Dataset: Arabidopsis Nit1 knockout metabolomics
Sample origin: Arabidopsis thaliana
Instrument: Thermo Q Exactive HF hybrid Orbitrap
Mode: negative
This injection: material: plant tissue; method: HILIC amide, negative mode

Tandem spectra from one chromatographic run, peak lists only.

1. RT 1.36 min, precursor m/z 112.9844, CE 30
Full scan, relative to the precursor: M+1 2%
-----
68.994,1.00
112.985,0.04
-----

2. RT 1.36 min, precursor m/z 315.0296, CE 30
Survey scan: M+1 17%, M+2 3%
-----
68.994,0.19
72.992,0.06
79.956,0.16
95.951,0.07
96.959,1.00
99.008,0.02
112.984,0.56
113.988,0.14
117.018,0.04
118.022,0.03
173.008,0.03
174.012,0.05
235.054,0.03
315.030,0.49
-----

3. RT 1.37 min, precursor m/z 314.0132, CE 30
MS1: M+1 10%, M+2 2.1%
-----
68.994,0.33
72.992,0.10
99.008,0.06
112.984,1.00
115.002,0.02
117.018,0.10
142.998,0.02
173.008,0.07
200.020,0.02
-----

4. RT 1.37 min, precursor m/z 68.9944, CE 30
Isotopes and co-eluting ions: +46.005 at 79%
-----
68.994,1.00
-----

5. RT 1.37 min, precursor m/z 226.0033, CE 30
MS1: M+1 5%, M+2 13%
-----
57.974,0.37
63.961,0.92
94.962,0.03
150.010,0.03
226.004,1.00
-----

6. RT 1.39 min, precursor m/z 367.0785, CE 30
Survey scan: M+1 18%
-----
61.987,1.00
-----

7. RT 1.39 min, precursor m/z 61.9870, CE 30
-----
61.987,1.00
-----

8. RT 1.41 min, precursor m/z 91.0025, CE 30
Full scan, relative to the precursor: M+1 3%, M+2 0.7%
-----
72.338,0.93
73.164,1.00
-----

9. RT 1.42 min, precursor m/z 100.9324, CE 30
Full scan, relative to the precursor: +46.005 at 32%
-----
59.012,0.08
71.012,0.02
73.028,0.12
100.932,1.00
-----

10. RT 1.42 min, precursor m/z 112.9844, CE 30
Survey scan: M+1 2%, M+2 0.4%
-----
68.994,1.00
112.984,0.04
-----

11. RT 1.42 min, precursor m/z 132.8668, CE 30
-----
71.013,0.01
115.003,0.01
132.867,1.00
-----

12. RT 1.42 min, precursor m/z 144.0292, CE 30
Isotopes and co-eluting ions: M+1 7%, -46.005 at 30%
-----
84.008,1.00
124.866,0.22
-----

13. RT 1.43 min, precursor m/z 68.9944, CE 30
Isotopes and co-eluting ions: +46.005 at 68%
-----
68.994,1.00
-----

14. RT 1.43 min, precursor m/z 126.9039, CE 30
-----
126.904,1.00
126.931,0.01
127.002,0.01
-----

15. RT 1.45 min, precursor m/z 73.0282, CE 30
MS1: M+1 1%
-----
54.995,0.51
73.028,1.00
-----

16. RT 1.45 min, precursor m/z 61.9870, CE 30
-----
61.987,1.00
-----

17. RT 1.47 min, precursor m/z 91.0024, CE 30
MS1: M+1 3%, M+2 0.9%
-----
50.551,1.00
-----

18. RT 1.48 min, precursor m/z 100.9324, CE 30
-----
59.012,0.02
73.028,0.03
100.932,1.00
-----

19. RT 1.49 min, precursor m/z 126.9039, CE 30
-----
71.013,0.01
79.956,0.06
80.964,0.06
99.026,0.01
126.904,1.00
-----

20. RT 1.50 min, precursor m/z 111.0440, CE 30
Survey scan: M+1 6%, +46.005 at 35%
-----
55.018,0.22
83.013,0.96
111.044,1.00
-----

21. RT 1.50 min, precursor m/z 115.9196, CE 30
-----
76.704,0.13
115.920,1.00
-----

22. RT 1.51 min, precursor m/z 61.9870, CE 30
-----
61.987,1.00
-----

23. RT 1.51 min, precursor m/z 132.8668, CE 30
-----
71.013,0.01
115.003,0.04
132.867,1.00
-----

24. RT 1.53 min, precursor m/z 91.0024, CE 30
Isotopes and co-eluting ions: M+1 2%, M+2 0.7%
-----
54.271,1.00
83.408,0.95
87.520,0.85
-----

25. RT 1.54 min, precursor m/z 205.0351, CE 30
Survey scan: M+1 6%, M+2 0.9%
-----
59.012,0.28
71.013,0.30
72.992,0.16
75.007,0.20
87.007,0.13
99.008,0.20
111.007,0.08
115.003,0.52
129.018,0.07
142.998,0.18
145.013,0.10
154.998,0.09
163.025,0.20
205.036,1.00
-----

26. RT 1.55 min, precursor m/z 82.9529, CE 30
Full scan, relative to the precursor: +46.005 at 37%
-----
66.958,0.07
82.953,1.00
-----

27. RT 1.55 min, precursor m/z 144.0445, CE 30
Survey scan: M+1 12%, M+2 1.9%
-----
66.073,0.01
144.045,1.00
-----

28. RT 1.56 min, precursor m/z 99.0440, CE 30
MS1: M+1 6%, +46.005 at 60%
-----
53.026,0.18
71.013,1.00
-----

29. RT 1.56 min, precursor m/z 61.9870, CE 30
-----
61.987,1.00
-----

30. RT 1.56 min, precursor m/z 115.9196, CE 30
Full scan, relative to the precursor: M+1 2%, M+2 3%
-----
72.016,1.00
89.013,0.25
115.920,0.55
-----

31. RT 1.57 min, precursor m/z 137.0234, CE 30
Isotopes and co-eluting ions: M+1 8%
-----
93.033,1.00
137.024,0.36
-----

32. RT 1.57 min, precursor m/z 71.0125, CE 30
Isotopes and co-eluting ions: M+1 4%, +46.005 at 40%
-----
53.002,0.03
64.934,0.02
71.013,1.00
-----

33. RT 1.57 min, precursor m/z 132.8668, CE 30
-----
71.012,0.02
115.003,0.02
132.867,1.00
-----

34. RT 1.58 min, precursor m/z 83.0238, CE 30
-----
66.958,0.28
83.024,1.00
-----

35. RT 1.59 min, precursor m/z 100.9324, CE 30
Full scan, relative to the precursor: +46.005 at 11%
-----
59.013,0.02
60.066,0.01
73.028,0.06
100.932,1.00
-----

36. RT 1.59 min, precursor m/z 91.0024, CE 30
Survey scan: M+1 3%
-----
52.362,0.89
60.527,0.92
66.690,0.94
73.811,0.93
79.857,0.80
83.607,1.00
-----

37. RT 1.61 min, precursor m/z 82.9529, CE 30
-----
66.958,0.07
82.953,1.00
-----

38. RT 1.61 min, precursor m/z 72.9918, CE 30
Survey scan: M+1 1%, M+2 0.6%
-----
52.627,0.02
59.899,0.03
63.296,0.02
72.992,1.00
-----

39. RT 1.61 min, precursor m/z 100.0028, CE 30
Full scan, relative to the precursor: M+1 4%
-----
57.974,0.06
72.992,1.00
97.865,0.03
-----

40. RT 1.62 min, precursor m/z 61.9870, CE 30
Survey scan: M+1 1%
-----
61.987,1.00
-----

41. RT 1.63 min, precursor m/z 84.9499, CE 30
-----
68.955,0.08
84.950,1.00
-----

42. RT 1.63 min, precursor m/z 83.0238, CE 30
-----
66.958,0.36
83.024,1.00
-----

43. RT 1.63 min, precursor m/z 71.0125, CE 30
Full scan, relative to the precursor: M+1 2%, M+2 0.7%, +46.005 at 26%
-----
53.002,0.02
60.992,0.02
71.013,1.00
-----

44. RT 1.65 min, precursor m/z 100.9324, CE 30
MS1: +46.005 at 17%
-----
59.013,0.03
60.974,0.01
73.028,0.10
100.932,1.00
-----

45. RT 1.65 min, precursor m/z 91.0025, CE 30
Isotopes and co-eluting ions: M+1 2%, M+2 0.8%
-----
50.421,0.89
53.168,0.85
64.919,0.92
64.924,0.86
73.239,1.00
-----

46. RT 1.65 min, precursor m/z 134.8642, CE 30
-----
134.832,0.01
134.864,1.00
134.893,0.03
-----

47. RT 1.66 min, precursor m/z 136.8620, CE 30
-----
93.034,0.02
93.045,0.16
136.862,1.00
-----

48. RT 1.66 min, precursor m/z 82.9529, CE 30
-----
66.958,0.07
82.953,1.00
-----

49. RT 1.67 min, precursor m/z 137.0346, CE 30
-----
93.045,1.00
137.035,0.20
-----

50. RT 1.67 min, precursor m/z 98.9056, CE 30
-----
71.013,0.06
98.906,1.00
-----

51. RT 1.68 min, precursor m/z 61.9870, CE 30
-----
61.987,1.00
-----

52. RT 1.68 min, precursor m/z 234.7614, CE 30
-----
93.045,0.10
132.867,0.19
134.864,1.00
136.862,0.49
137.035,0.06
190.842,0.03
190.944,0.26
216.834,0.02
234.761,0.32
-----

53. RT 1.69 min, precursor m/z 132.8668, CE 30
-----
132.842,0.01
132.867,1.00
-----

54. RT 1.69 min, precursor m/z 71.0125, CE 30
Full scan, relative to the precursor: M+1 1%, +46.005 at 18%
-----
64.110,0.03
71.013,1.00
-----

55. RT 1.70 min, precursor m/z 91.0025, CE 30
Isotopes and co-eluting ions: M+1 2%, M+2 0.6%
-----
53.893,0.83
63.465,0.84
72.493,1.00
85.222,0.93
-----

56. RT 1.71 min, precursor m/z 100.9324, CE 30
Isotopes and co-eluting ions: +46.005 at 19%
-----
59.013,0.02
73.028,0.02
100.932,1.00
-----

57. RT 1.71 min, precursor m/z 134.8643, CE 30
-----
134.840,0.01
134.864,1.00
134.893,0.07
-----

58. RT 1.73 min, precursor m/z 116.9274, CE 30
-----
73.028,0.01
99.925,0.18
116.927,1.00
-----

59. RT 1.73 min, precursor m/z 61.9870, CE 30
-----
61.987,1.00
-----

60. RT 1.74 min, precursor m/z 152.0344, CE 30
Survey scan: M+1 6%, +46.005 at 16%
-----
108.044,1.00
152.034,0.23
-----

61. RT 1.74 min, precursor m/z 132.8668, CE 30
-----
71.013,0.01
115.002,0.02
132.867,1.00
-----

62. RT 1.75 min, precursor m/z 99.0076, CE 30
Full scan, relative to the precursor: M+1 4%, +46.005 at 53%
-----
71.013,1.00
99.007,0.10
-----

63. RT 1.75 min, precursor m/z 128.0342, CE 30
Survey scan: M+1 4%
-----
58.887,0.01
128.034,1.00
-----

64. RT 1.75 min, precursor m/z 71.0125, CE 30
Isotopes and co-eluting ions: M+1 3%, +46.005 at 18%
-----
53.002,0.02
59.261,0.02
60.112,0.02
71.013,1.00
-----

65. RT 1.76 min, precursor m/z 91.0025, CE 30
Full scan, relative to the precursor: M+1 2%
-----
52.700,0.78
55.535,1.00
-----

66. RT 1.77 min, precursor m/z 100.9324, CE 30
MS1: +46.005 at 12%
-----
59.013,0.02
73.028,0.05
100.932,1.00
-----

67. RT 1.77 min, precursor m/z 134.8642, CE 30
-----
134.864,1.00
134.894,0.15
-----

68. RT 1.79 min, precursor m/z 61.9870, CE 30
-----
61.987,1.00
-----

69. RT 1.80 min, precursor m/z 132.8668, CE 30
-----
71.013,0.01
115.003,0.01
132.867,1.00
-----

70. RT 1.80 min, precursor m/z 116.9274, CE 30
-----
59.012,0.01
73.028,0.04
93.897,0.01
99.925,0.16
116.927,1.00
-----

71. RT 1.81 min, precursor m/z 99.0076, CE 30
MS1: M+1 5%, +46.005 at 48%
-----
71.013,1.00
99.008,0.17
-----

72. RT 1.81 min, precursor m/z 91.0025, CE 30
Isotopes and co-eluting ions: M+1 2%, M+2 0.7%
-----
52.059,0.98
61.977,0.93
66.428,1.00
-----

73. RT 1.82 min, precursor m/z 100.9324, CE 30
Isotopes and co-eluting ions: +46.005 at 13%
-----
59.013,0.02
71.012,0.01
73.028,0.02
83.940,0.01
100.932,1.00
-----

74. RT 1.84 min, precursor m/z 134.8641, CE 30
-----
50.977,0.01
134.864,1.00
-----

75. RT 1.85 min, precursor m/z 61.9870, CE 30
-----
61.987,1.00
-----

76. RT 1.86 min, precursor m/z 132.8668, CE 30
-----
97.938,0.01
115.002,0.02
132.867,1.00
-----

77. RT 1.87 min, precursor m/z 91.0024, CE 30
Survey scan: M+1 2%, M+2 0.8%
-----
56.872,1.00
72.889,0.86
-----

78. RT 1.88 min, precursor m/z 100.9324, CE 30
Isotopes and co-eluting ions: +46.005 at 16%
-----
73.028,0.03
100.932,1.00
-----

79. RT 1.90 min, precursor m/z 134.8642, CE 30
-----
134.864,1.00
134.893,0.07
-----

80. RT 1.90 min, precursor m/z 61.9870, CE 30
-----
61.987,1.00
-----

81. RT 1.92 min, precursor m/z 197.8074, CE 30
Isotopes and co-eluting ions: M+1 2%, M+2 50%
-----
110.024,0.03
160.841,0.33
162.838,0.95
197.808,1.00
-----

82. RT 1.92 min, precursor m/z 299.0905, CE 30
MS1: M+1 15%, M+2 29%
-----
58.525,0.59
59.693,0.67
60.199,0.78
63.162,0.78
66.581,0.72
78.614,0.62
81.483,0.67
101.060,0.98
105.298,0.68
145.395,0.72
157.409,0.84
157.424,0.74
175.025,1.00
278.219,0.88
-----

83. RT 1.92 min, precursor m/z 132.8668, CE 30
-----
71.012,0.01
115.003,0.01
132.867,1.00
-----

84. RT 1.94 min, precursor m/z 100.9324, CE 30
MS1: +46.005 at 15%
-----
59.012,0.02
73.028,0.03
73.041,0.02
77.989,0.02
100.932,1.00
-----

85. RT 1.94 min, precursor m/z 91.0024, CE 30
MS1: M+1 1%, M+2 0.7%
-----
55.949,0.90
67.313,1.00
-----

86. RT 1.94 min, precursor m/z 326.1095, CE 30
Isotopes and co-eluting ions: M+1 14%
-----
61.987,1.00
201.905,0.01
245.894,0.01
289.884,0.02
-----

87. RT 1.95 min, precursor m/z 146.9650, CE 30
-----
55.018,0.18
59.013,0.02
61.987,1.00
75.007,0.02
102.948,0.02
129.018,0.03
-----

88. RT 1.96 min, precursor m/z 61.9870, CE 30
-----
61.987,1.00
-----

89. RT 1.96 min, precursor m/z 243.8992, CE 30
-----
61.987,1.00
103.919,0.01
151.913,0.02
197.906,0.42
215.920,0.01
243.899,0.40
-----

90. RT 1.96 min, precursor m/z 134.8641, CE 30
-----
134.840,0.01
134.864,1.00
134.894,0.27
-----

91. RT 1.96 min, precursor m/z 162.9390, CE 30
-----
61.987,1.00
91.054,0.01
116.920,0.03
-----
